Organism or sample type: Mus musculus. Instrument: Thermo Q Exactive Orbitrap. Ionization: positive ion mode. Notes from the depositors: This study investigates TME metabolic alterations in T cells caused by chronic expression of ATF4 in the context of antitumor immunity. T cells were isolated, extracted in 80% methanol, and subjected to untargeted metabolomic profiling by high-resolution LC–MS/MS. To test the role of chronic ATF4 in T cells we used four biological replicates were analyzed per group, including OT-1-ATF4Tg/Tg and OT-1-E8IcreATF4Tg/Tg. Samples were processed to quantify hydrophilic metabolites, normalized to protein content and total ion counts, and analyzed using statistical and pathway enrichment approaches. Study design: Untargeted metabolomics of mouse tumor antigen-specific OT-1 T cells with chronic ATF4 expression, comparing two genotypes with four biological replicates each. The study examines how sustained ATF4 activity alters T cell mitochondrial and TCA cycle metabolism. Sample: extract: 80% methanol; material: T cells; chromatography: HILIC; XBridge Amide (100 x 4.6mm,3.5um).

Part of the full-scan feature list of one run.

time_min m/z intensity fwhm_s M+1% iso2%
8.58 130.1421 2.8e4 13 - -
8.58 114.1277 2.7e4 64 - -
8.61 354.1685 3.2e5 8 - -
8.61 138.0547 5.3e4 29 - -
8.64 146.1589 7.3e4 52 - -
8.67 129.1022 5.0e5 54 - -
8.67 88.0756 4.6e5 259 - -
8.67 116.0654 2.1e5 22 - -
8.67 225.2070 1.5e5 45 - -
8.67 139.0863 9.6e4 344 - -
8.67 103.1230 8.7e4 37 - -
8.67 229.1907 8.0e4 17 - -
8.67 152.1433 6.5e4 40 - -
8.67 126.0315 6.4e4 15 - -
8.67 126.0051 5.8e4 23 - -
8.67 149.0709 4.8e4 15 - -
8.67 161.1072 4.7e4 101 - -
8.67 185.0589 4.4e4 18 - -
8.67 235.1284 4.1e4 7 - -
8.67 140.0816 3.6e4 86 - -
8.67 142.0863 3.2e4 93 - -
8.69 376.0504 5.0e5 10 - -
8.69 126.0172 3.3e5 22 - -
8.69 126.0257 3.1e5 12 - -
8.69 273.0181 2.3e5 22 - -
8.69 126.0281 1.4e5 17 - -
8.69 126.0060 1.1e5 10 - -
8.69 501.0649 1.1e5 8 - -
8.69 184.1331 1.1e5 20 - -
8.69 126.0325 8.7e4 8 - -
8.69 116.0559 8.2e4 12 - -
8.69 126.0132 8.0e4 10 - -
8.69 75.0553 7.7e4 133 - -
8.69 378.0456 7.6e4 10 - -
8.69 773.0733 7.1e4 8 - -
8.69 126.0112 6.2e4 20 - -
8.69 126.0352 5.9e4 7 - -
8.69 211.0121 5.1e4 28 - -
8.69 116.0600 5.0e4 18 - -
8.69 626.0772 4.7e4 17 - -
8.69 144.0455 4.7e4 18 - -
8.69 116.0826 4.6e4 15 - -
8.69 126.0377 4.3e4 17 - -
8.69 123.0916 4.2e4 22 - -
8.69 561.0016 3.8e4 20 - -
8.69 154.0608 3.5e4 40 - -
8.69 168.0472 3.4e4 10 - -
8.69 106.0685 3.3e4 44 - -
8.72 141.0657 4.7e5 22 - -
8.72 127.0213 3.7e5 20 - -
8.72 398.0322 2.3e5 22 - -
8.72 236.1488 2.3e5 20 12 -
8.72 393.0771 2.3e5 10 - -
8.72 189.0302 2.2e5 25 - -
8.72 491.1139 2.0e5 8 - -
8.72 414.0064 2.0e5 22 - -
8.72 257.1162 2.0e5 22 - -
8.72 127.0189 1.9e5 20 - -
8.72 518.0918 1.5e5 8 - -
8.72 539.0215 1.3e5 10 - -
8.72 523.0473 1.2e5 20 - -
8.72 108.0113 1.2e5 20 - -
8.72 118.0905 1.1e5 96 - -
8.72 116.0778 1.1e5 7 - -
8.72 132.1189 1.1e5 47 - -
8.72 149.9994 9.6e4 13 - -
8.72 132.1134 9.3e4 23 - -
8.72 116.0849 8.6e4 17 - -
8.72 288.9919 7.0e4 12 - -
8.72 529.0695 6.9e4 12 - -
8.72 372.2305 6.7e4 10 - -
8.72 616.1266 5.9e4 7 - -
8.72 166.0929 5.1e4 49 - -
8.72 301.2116 4.8e4 22 - -
8.72 491.3219 4.7e4 15 - -
8.72 83.0628 4.4e4 8 - -
8.72 202.1434 4.1e4 24 - -
8.72 195.0762 3.9e4 71 - -
8.72 312.1731 3.2e4 10 - -
8.72 220.1078 3.2e4 42 - -
8.72 541.0170 3.1e4 8 - -
8.72 153.1384 2.5e4 15 - -
8.75 116.0748 4.4e5 18 - -
8.75 157.0970 3.8e5 20 - -
8.75 126.0181 2.8e5 15 - -
8.75 169.9856 1.5e5 32 - -
8.75 388.0808 1.0e5 13 - -
8.75 513.0957 8.6e4 12 - -
8.75 404.0552 7.7e4 10 - -
8.75 431.3864 6.5e4 22 - -
8.75 116.0793 6.5e4 18 - -
8.75 144.0477 5.0e4 17 - -
8.75 213.2071 4.7e4 45 - -
8.75 191.1024 4.5e4 66 - -
8.75 366.0986 4.4e4 10 - -
8.75 487.4222 3.7e4 37 - -
8.75 255.1699 3.4e4 50 - -
8.75 269.1069 3.4e4 25 - -
8.75 394.2882 2.6e4 10 - -
8.78 88.1120 1.5e5 274 - -
8.78 112.0869 1.0e5 225 - -
8.78 224.1391 3.8e4 42 - -
8.78 60.0640 3.8e4 17 - -
8.78 203.9314 3.5e4 8 - -
8.78 273.1805 2.9e4 32 - -
8.78 147.0550 2.6e4 12 - -
8.81 247.0574 3.2e5 20 - -
8.81 133.0990 2.2e5 103 - -
8.81 348.9294 6.2e4 7 - -
8.81 110.0601 4.0e4 220 - -
8.81 188.1643 3.4e4 8 - -
8.81 135.1012 2.9e4 25 - -
8.83 132.0966 4.8e5 42 - -
8.83 116.0663 4.6e5 18 - -
8.83 201.9334 2.6e5 34 - -
8.83 174.1235 1.6e5 20 - -
8.83 116.0761 1.5e5 20 - -
8.83 205.0680 8.5e4 10 - -
8.83 426.0369 7.3e4 10 - -
8.83 221.0418 6.1e4 8 - -
8.83 332.9555 5.9e4 12 - -
8.83 180.1591 5.2e4 294 - -
8.83 289.2115 4.6e4 13 - -
8.83 274.1046 4.3e4 7 - -
8.83 175.1188 4.1e4 15 - -
8.83 410.0626 3.2e4 8 - -
8.83 164.0452 3.0e4 20 - -
8.86 154.0263 6.4e4 12 - -
8.86 120.1018 3.6e4 20 - -
8.86 396.4128 2.3e4 19 - -
8.89 231.1335 5.2e5 18 11 -
8.89 299.2323 1.5e5 24 19 -
8.89 116.0565 9.8e4 15 - -
8.89 248.1487 5.6e4 24 - -
8.89 193.9801 3.3e4 7 - -
8.89 189.1020 2.5e4 10 - -
8.89 104.0528 2.2e4 15 - -
8.92 176.0082 5.0e5 15 - -
8.92 116.0740 4.1e5 20 - -
8.92 160.0343 3.3e5 15 - -
8.92 191.9821 2.2e5 13 - -
8.92 308.2175 5.9e4 35 - -
8.92 158.0923 5.5e4 20 - -
8.92 178.0064 4.6e4 8 - -
8.92 146.1710 4.1e4 17 - -
8.92 198.1486 3.9e4 25 - -
8.92 434.3116 3.7e4 29 - -
8.92 156.0419 3.6e4 24 - -
8.92 249.9404 3.1e4 7 - -
8.92 75.0634 2.3e4 13 - -
8.95 243.1700 2.2e5 24 - -
8.95 140.1067 2.9e4 34 - -
8.95 103.0865 2.6e4 15 - -
8.95 184.0452 2.6e4 39 - -
8.95 132.0777 2.3e4 29 - -
8.97 189.1343 3.1e5 14 - -
8.97 127.0502 1.9e5 20 - -
8.97 220.0635 5.5e4 10 - -
8.97 174.1487 4.9e4 20 - -
8.97 285.0132 3.9e4 13 - -
8.97 130.1228 2.4e4 18 - -
9.00 118.1224 2.6e5 17 - -
9.00 204.1339 1.1e5 17 - -
9.00 226.1910 6.3e4 12 - -
9.00 285.1804 5.0e4 19 - -
9.00 201.1728 4.9e4 13 - -
9.00 269.0393 4.5e4 17 - -
9.00 156.1381 3.3e4 61 - -
9.00 231.1239 3.3e4 22 - -
9.00 75.0998 3.0e4 42 - -
9.00 261.1230 3.0e4 124 - -
9.00 242.1858 2.9e4 19 - -
9.00 222.1122 2.7e4 24 - -
9.00 261.1440 2.6e4 15 - -
9.00 222.1233 2.6e4 62 - -
9.00 208.1329 2.5e4 14 - -
9.00 201.1597 2.5e4 13 - -
9.00 216.0975 2.2e4 14 - -
9.03 132.0973 4.7e5 29 - -
9.03 186.1486 4.5e5 15 10 -
9.03 128.0706 4.3e5 158 - -
9.03 299.1958 8.7e4 13 - -
9.03 151.0865 7.1e4 307 - -
9.03 270.2535 4.0e4 22 - -
9.03 156.1494 3.7e4 17 - -
9.03 170.8541 3.1e4 24 - -
9.03 195.1489 2.7e4 69 - -
9.03 201.0868 2.4e4 24 - -
9.03 177.1020 2.2e4 39 - -
9.06 222.9401 4.7e4 15 - -
9.06 190.9924 3.5e4 17 - -
9.06 152.1181 3.1e4 47 - -
9.06 140.0702 2.6e4 49 - -
9.09 166.0815 1.2e5 10 - -
9.09 118.0826 1.1e5 30 - -
9.09 206.9663 9.5e4 8 - -
9.09 121.0839 7.8e4 271 - -
9.09 232.1902 4.7e4 10 - -
9.09 137.9435 3.7e4 34 - -
9.09 111.0916 3.2e4 74 - -
